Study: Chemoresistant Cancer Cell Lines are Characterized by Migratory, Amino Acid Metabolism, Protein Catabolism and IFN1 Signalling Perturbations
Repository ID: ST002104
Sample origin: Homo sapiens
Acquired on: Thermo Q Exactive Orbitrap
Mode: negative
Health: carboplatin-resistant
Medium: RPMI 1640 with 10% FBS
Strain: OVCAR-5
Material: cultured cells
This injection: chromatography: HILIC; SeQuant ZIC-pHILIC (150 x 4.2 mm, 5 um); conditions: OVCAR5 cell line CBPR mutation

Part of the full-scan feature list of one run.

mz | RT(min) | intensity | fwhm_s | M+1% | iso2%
265.9786 | 14.99 | 1.9e6 | 13 | - | -
129.0555 | 14.99 | 1.7e6 | 50 | - | -
167.0434 | 14.99 | 1.3e6 | 14 | - | -
389.9087 | 14.99 | 1.2e6 | 10 | - | -
403.8559 | 14.99 | 8.7e5 | 12 | - | -
134.8476 | 14.99 | 8.4e5 | 10 | - | -
383.8925 | 14.99 | 8.4e5 | 13 | - | -
532.9206 | 14.99 | 8.1e5 | 9 | - | -
499.8103 | 14.99 | 7.9e5 | 14 | - | -
132.8505 | 14.99 | 7.7e5 | 10 | - | -
96.9581 | 14.99 | 7.2e5 | 6 | - | -
447.8679 | 14.99 | 7.1e5 | 13 | - | -
348.0910 | 14.99 | 7.0e5 | 11 | - | -
565.7827 | 14.99 | 6.6e5 | 12 | - | -
267.9757 | 14.99 | 6.6e5 | 13 | - | -
505.8269 | 14.99 | 6.5e5 | 17 | - | -
454.9772 | 14.99 | 6.3e5 | 10 | - | -
592.8768 | 14.99 | 6.3e5 | 6 | - | -
332.9473 | 14.99 | 6.3e5 | 18 | - | -
439.8549 | 14.99 | 6.2e5 | 6 | - | -
214.9973 | 14.99 | 6.2e5 | 14 | - | -
132.8871 | 14.99 | 4.9e5 | 7 | - | -
577.7328 | 14.99 | 4.8e5 | 13 | - | -
134.8859 | 14.99 | 4.4e5 | 6 | - | -
497.8130 | 14.99 | 3.9e5 | 15 | - | -
273.0070 | 14.99 | 3.7e5 | 11 | - | -
652.8326 | 14.99 | 3.6e5 | 6 | - | -
373.0392 | 14.99 | 3.6e5 | 10 | - | -
671.7474 | 14.99 | 3.5e5 | 7 | - | -
269.0875 | 14.99 | 3.3e5 | 28 | - | -
94.9140 | 14.99 | 3.2e5 | 15 | - | -
489.8579 | 14.99 | 3.2e5 | 11 | - | -
398.8775 | 14.99 | 3.1e5 | 8 | - | -
331.9504 | 15.00 | 1.3e6 | 13 | - | -
313.9845 | 15.00 | 8.7e5 | 15 | - | -
150.0228 | 15.00 | 7.4e5 | 7 | - | -
371.9426 | 15.00 | 7.1e5 | 13 | - | -
325.9343 | 15.00 | 6.0e5 | 15 | - | -
625.7372 | 15.00 | 5.9e5 | 11 | - | -
509.8205 | 15.00 | 5.6e5 | 13 | - | -
